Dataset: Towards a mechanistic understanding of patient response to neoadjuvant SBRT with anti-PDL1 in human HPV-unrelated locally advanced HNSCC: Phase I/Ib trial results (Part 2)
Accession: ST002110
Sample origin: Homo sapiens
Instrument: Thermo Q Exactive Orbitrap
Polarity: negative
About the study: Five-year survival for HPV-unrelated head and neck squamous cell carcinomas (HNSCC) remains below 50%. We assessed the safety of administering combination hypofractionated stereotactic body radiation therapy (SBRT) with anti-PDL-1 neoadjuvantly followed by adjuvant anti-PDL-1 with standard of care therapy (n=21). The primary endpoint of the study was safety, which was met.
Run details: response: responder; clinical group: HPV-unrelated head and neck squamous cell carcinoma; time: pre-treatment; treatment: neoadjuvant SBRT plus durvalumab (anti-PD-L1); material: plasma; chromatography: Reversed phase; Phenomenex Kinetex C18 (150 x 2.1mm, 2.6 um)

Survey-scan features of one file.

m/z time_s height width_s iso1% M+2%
162.933 30 1.8e4 16 - -
108.923 30 6.0e3 20 - -
167.056 30 5.3e3 4 - -
154.050 30 4.9e3 3 - -
236.971 31 2.0e4 22 - -
136.893 31 7.5e3 13 - -
234.975 31 5.8e4 22 - -
163.839 31 2.2e4 18 - -
165.836 31 1.6e4 18 - -
151.951 31 5.9e3 20 - -
153.867 31 5.3e3 9 - -
280.526 32 5.3e4 2 - -
100.932 32 3.4e4 2 - -
679.038 33 1.2e5 2 - -
345.995 33 9.7e4 2 35 -
503.035 33 7.9e4 1 - -
174.993 34 1.6e5 5 - -
605.157 34 1.6e5 2 - -
969.130 34 1.5e5 3 - -
627.090 34 1.1e5 2 - -
449.152 34 1.4e5 2 - -
252.067 34 1.2e5 2 - -
99.990 34 1.2e5 2 - -
291.500 34 1.7e5 4 - -
130.031 35 1.7e5 3 - -
246.085 35 1.6e5 4 - -
581.158 35 1.6e5 3 - -
304.000 35 1.3e5 3 - -
87.030 35 1.0e5 3 - -
171.498 35 9.5e4 3 - -
176.001 35 1.5e5 4 - -
953.160 35 1.5e5 3 - -
217.015 35 1.6e5 1 - -
231.062 35 1.3e5 3 - -
87.030 35 1.8e5 2 - -
94.039 35 1.8e5 3 - -
288.026 35 1.7e5 2 - -
72.896 35 1.5e5 3 - -
165.511 35 1.1e5 3 - -
197.056 35 1.0e5 3 - -
973.126 36 1.8e5 2 - -
160.024 36 1.8e5 3 - -
130.050 36 1.8e5 3 - -
919.202 36 1.7e5 2 - -
254.981 36 1.6e5 2 - -
214.003 36 1.5e5 3 - -
201.979 36 1.5e5 1 - -
185.971 36 1.3e5 3 - -
97.958 36 1.2e5 3 - -
77.296 36 1.2e5 3 - -
172.024 36 1.0e5 2 - -
115.002 36 9.2e4 2 - -
169.976 36 1.8e5 3 - -
321.042 36 1.8e5 3 - -
207.014 36 1.6e5 3 - -
226.975 36 1.5e5 2 - -
160.976 36 1.5e5 3 - -
270.053 36 1.5e5 2 - -
299.019 36 1.4e5 3 - -
97.966 36 1.4e5 2 - -
496.045 36 1.3e5 2 - -
211.987 36 1.3e5 2 - -
239.034 36 1.2e5 4 - -
244.001 36 1.2e5 3 - -
663.060 36 1.2e5 2 - -
140.001 36 1.1e5 3 - -
255.047 36 1.5e5 3 - -
625.113 36 1.2e5 4 - -
563.115 37 1.8e5 2 - -
187.009 37 1.0e5 1 - -
141.066 37 8.7e4 2 - -
88.986 37 1.7e5 2 - -
220.887 37 7.4e4 4 - -
381.968 37 5.9e4 1 - -
114.018 38 1.9e5 2 - -
102.055 38 1.8e5 1 - -
250.860 38 1.4e5 2 - -
171.005 38 1.4e5 1 - -
102.018 38 1.1e5 3 - -
140.045 38 1.1e5 4 - -
123.019 38 8.1e4 4 - -
187.876 38 1.6e5 2 - -
84.008 38 1.6e5 3 - -
248.863 39 1.5e5 1 - -
110.023 39 1.0e5 3 - -
120.926 39 7.8e4 2 - -
125.034 39 1.8e5 4 - -
380.953 39 1.7e5 1 - -
307.002 39 1.6e5 1 - -
432.927 39 1.5e5 1 - -
336.947 39 1.4e5 1 - -
389.005 39 1.3e5 1 - -
364.961 39 1.2e5 1 - -
148.050 39 1.1e5 2 - -
402.938 39 1.1e5 1 - -
137.034 39 7.8e4 4 - -
366.937 40 1.8e5 1 - -
252.046 40 1.6e5 2 - -
99.007 40 1.5e5 1 - -
271.007 40 1.5e5 1 - -
295.052 40 1.5e5 1 - -
73.028 40 1.4e5 2 - -
285.989 40 1.4e5 4 - -
309.068 40 1.4e5 1 - -
402.037 40 1.2e5 2 - -
298.807 40 1.1e5 4 - -
172.022 40 1.1e5 1 - -
187.001 40 1.1e5 1 - -
142.011 40 1.1e5 2 - -
83.012 40 1.0e5 1 - -
260.975 40 9.3e4 2 - -
610.949 40 9.3e4 2 - -
306.018 40 6.6e4 1 - -
619.020 40 1.4e5 5 - -
633.036 40 7.0e4 4 - -
102.055 40 1.8e5 1 - -
120.011 40 1.7e5 2 - -
567.006 40 1.6e5 5 22 -
236.065 40 1.1e5 2 - -
341.109 40 7.5e4 2 - -
99.044 40 4.7e4 3 - -
404.998 40 4.1e4 4 - -
416.053 41 1.4e5 3 - -
168.077 41 1.3e5 2 - -
222.049 41 1.0e5 2 - -
165.004 41 9.8e4 2 - -
123.042 41 9.6e4 5 - -
498.056 41 6.7e4 2 - -
166.007 41 6.1e4 2 - -
284.033 41 3.8e4 6 - -
146.081 41 1.5e5 2 - -
213.093 41 1.2e5 1 - -
460.058 41 8.5e4 2 - -
130.943 41 1.1e5 2 - -
472.985 41 5.0e4 4 - -
716.997 42 8.7e4 5 - -
634.994 42 1.9e5 5 - -
100.932 42 1.2e5 2 - -
650.968 42 1.1e5 5 - -
582.980 42 7.1e4 5 - -
732.971 42 6.7e4 4 - -
770.968 42 5.8e4 5 - -
664.983 42 4.8e4 4 - -
800.958 42 3.8e4 5 - -
406.956 42 3.6e4 4 - -
225.024 42 2.8e4 3 - -
472.946 42 1.9e5 5 - -
568.965 42 1.8e5 5 - -
590.989 42 1.8e5 5 - -
605.004 42 1.7e5 5 - -
540.933 42 1.6e5 5 15 -
418.974 42 1.6e5 5 - -
636.952 42 1.5e5 4 22 19
702.981 42 1.5e5 5 - -
688.966 42 1.4e5 4 18 -
336.971 42 1.3e5 6 - -
622.937 42 1.2e5 4 - -
576.973 42 1.2e5 4 - -
500.977 42 1.1e5 5 - -
322.955 42 1.1e5 6 - -
376.927 42 1.0e5 5 - -
526.917 42 9.8e4 4 - -
718.955 42 9.8e4 5 - -
687.007 42 9.1e4 5 - -
608.921 42 8.9e4 4 - -
672.992 42 8.9e4 5 - -
649.009 42 8.3e4 5 - -
308.940 42 6.8e4 7 - -
784.984 42 6.2e4 4 - -
786.942 42 6.0e4 3 - -
271.070 42 5.4e4 3 - -
652.927 42 5.2e4 3 - -
582.918 42 4.9e4 3 - -
502.935 42 4.8e4 4 - -
500.915 42 4.7e4 4 - -
418.912 42 4.5e4 4 - -
486.007 42 4.5e4 4 - -
584.938 42 4.3e4 4 - -
612.907 42 4.2e4 2 - -
638.911 42 4.1e4 4 - -
734.929 42 3.8e4 2 - -
113.992 42 3.8e4 3 - -
666.942 42 3.6e4 3 - -
868.944 42 3.5e4 3 - -
852.971 42 3.5e4 2 - -
754.994 42 3.4e4 2 - -
570.964 42 3.2e4 2 - -
488.919 42 3.2e4 4 - -
650.906 42 3.0e4 3 - -
840.913 42 3.0e4 2 - -
769.009 42 3.0e4 2 - -
352.921 42 2.9e4 4 - -
221.121 42 2.8e4 5 - -
322.931 42 2.7e4 5 - -
185.017 42 2.7e4 2 - -
211.008 42 2.7e4 3 - -
678.936 42 2.7e4 2 - -
392.941 42 2.6e4 4 - -
866.985 42 2.6e4 2 - -
542.962 42 2.5e4 2 - -
109.985 42 2.5e4 6 - -
420.972 42 2.4e4 2 - -
854.929 43 2.3e4 2 - -
213.085 43 1.4e5 8 - -
458.930 43 1.3e5 5 - -
704.939 43 1.0e5 4 - -
690.924 43 8.4e4 5 - -
444.915 43 7.7e4 5 - -
676.909 43 6.8e4 4 - -
404.004 43 6.1e4 5 - -
263.979 43 5.9e4 5 - -
756.954 43 5.4e4 3 - -
594.905 43 5.4e4 4 - -
742.938 43 4.8e4 3 - -
294.964 43 4.3e4 4 - -
758.911 43 4.0e4 2 - -
286.997 43 3.6e4 6 - -
706.898 43 3.4e4 4 - -
556.907 43 3.3e4 4 - -
646.919 43 3.3e4 4 - -
474.944 43 3.3e4 4 - -
145.539 43 3.0e4 5 - -
350.945 43 2.9e4 4 - -
366.985 43 2.9e4 4 - -
462.917 43 2.9e4 2 - -
341.999 43 2.7e4 4 - -
566.944 43 2.7e4 2 - -
295.089 43 2.3e4 3 - -
406.917 43 2.0e4 6 - -
592.947 43 1.6e5 4 - -
674.950 43 1.0e5 4 - -
578.931 43 8.8e4 5 - -
658.976 43 7.0e4 5 - -
570.922 43 4.8e4 4 - -
525.963 43 4.6e4 4 - -
772.927 43 4.6e4 4 - -
644.961 43 4.4e4 4 - -
427.986 43 3.7e4 4 - -
562.957 44 5.6e4 4 - -
474.904 44 2.3e4 4 - -
660.935 44 6.8e4 4 - -
564.915 44 3.9e4 5 - -
548.941 44 3.2e4 4 - -
187.006 45 1.2e5 4 - -
480.954 45 8.3e4 5 - -
280.947 45 2.2e4 4 - -
428.940 45 1.9e5 5 - -
210.962 45 1.1e5 7 - -
496.928 45 1.0e5 5 - -
398.951 45 9.1e4 5 - -
414.925 45 6.8e4 5 - -
512.902 45 5.2e4 5 - -
362.912 45 4.7e4 5 - -
482.912 45 4.6e4 4 - -
294.924 45 3.9e4 4 - -
466.938 45 3.6e4 4 - -
362.949 45 3.3e4 5 - -
580.890 45 3.3e4 3 - -
444.952 45 3.2e4 5 - -
662.894 45 2.9e4 3 - -
400.909 45 2.9e4 3 - -
254.905 45 2.1e4 3 - -
550.899 45 1.9e4 3 - -
316.948 45 1.7e5 4 - -
264.934 45 1.3e5 5 - -
332.922 45 8.8e4 4 - -
199.069 45 4.7e4 8 - -
430.899 45 3.6e4 4 - -
306.919 45 3.2e4 4 - -
331.000 46 1.5e5 3 - -
346.974 46 9.8e4 3 - -
196.946 46 7.3e4 3 - -
414.961 46 6.8e4 3 - -
345.015 46 5.5e4 3 - -
428.976 46 5.1e4 3 - -
254.926 46 4.7e4 6 - -
430.935 46 4.5e4 3 - -
396.972 46 4.3e4 2 - -
360.990 46 4.2e4 3 - -
602.892 46 3.8e4 2 - -
416.920 46 3.8e4 2 - -
384.935 46 3.4e4 3 - -
452.960 46 3.3e4 2 - -
562.936 46 2.9e4 3 - -
564.894 46 2.9e4 2 - -
122.032 46 2.8e4 4 - -
496.964 46 2.7e4 2 - -
532.946 46 2.6e4 2 - -
616.907 46 2.5e4 2 - -
189.016 46 2.4e4 2 - -
284.916 46 2.3e4 4 - -
280.908 46 2.1e4 2 - -
630.923 46 2.0e4 2 - -
546.962 46 1.8e4 2 - -
484.906 46 1.7e4 2 - -
248.997 46 1.8e5 3 - -
316.984 46 1.8e5 3 - -
302.969 46 1.8e5 2 - -
220.965 46 1.6e5 3 - -
332.958 46 1.3e5 2 - -
288.953 46 1.2e5 3 - -
300.953 46 1.1e5 4 - -
318.943 46 1.1e5 2 - -
368.940 46 1.0e5 3 - -
382.956 46 8.1e4 3 - -
384.915 46 8.0e4 2 - -
250.955 46 7.6e4 2 - -
264.971 46 7.5e4 2 - -
246.981 46 7.4e4 4 - -
354.925 46 7.3e4 3 - -
400.946 46 7.3e4 2 - -
314.969 46 7.1e4 3 - -
466.917 46 7.0e4 2 - -
187.097 46 7.0e4 2 - -
384.972 46 7.0e4 2 - -
142.995 46 6.9e4 4 - -
398.987 46 6.4e4 3 - -
534.905 46 6.4e4 2 - -
236.939 46 6.2e4 4 - -
386.930 46 6.1e4 2 - -
304.927 46 6.1e4 3 - -
330.943 46 6.0e4 2 - -
370.956 46 5.9e4 3 - -
452.902 46 5.8e4 2 - -
398.930 46 5.5e4 2 - -
413.003 46 5.0e4 3 - -
182.967 46 4.9e4 6 - -
548.920 46 4.8e4 2 - -
412.946 46 4.5e4 2 - -
480.933 46 4.4e4 2 - -
450.944 46 4.4e4 2 - -
348.932 46 4.3e4 3 - -
372.914 46 4.3e4 2 - -
520.889 46 4.2e4 2 - -
436.928 46 4.1e4 2 - -
278.987 46 4.0e4 2 - -
196.983 46 3.9e4 4 - -
171.001 46 3.8e4 4 - -
438.886 46 3.7e4 3 - -
334.917 46 3.7e4 2 - -
482.891 46 3.6e4 2 - -
130.956 46 3.5e4 7 - -
464.959 46 3.5e4 2 - -
356.940 46 3.3e4 2 - -
518.931 46 3.3e4 2 - -
468.875 46 3.2e4 2 - -
550.879 46 3.2e4 2 - -
270.901 46 3.0e4 4 - -
482.948 46 3.0e4 2 - -
402.904 46 3.0e4 2 - -
468.933 46 2.9e4 2 - -
344.958 46 2.8e4 2 - -
504.916 46 2.8e4 2 - -
536.863 46 2.7e4 2 - -
466.975 46 2.7e4 2 - -
308.914 46 2.6e4 2 - -
292.940 46 2.6e4 2 - -
278.924 46 2.5e4 3 - -
506.873 46 2.5e4 2 - -
306.956 46 2.5e4 2 - -
328.984 46 2.5e4 2 - -
408.933 46 2.5e4 3 - -
210.936 46 2.3e4 2 - -
578.910 46 2.2e4 2 - -
414.904 46 2.2e4 2 - -
454.860 46 2.2e4 3 - -
496.907 46 1.9e4 2 - -
388.888 46 1.9e4 2 - -
241.092 46 1.8e4 7 - -
260.976 46 1.8e4 2 - -
346.917 46 1.7e4 2 - -
374.885 46 1.5e4 2 - -
252.913 46 1.4e4 3 - -
262.955 47 4.4e4 4 - -
492.895 47 2.2e4 2 - -
370.935 47 1.5e4 2 - -
316.927 47 9.2e4 3 - -
370.899 47 6.4e4 3 - -
424.907 47 3.3e4 3 - -
332.901 47 3.1e4 4 - -
400.888 47 2.9e4 3 - -
478.878 47 2.1e4 2 - -
286.937 48 1.8e5 4 - -
302.911 48 1.5e5 4 - -
274.917 48 1.5e5 4 - -
248.939 48 1.5e5 4 - -
128.979 48 1.3e5 4 - -
208.921 48 9.1e4 5 - -
250.898 48 7.6e4 4 - -
342.904 48 7.2e4 3 - -
272.958 48 7.2e4 4 - -
114.979 48 7.1e4 7 - -
168.951 48 6.6e4 6 - -
324.914 48 6.6e4 3 - -
326.930 48 6.4e4 4 - -
290.890 48 6.2e4 3 - -
288.932 48 5.8e4 4 - -
230.947 48 5.6e4 4 - -
318.885 48 5.4e4 4 - -
144.953 48 5.1e4 5 - -
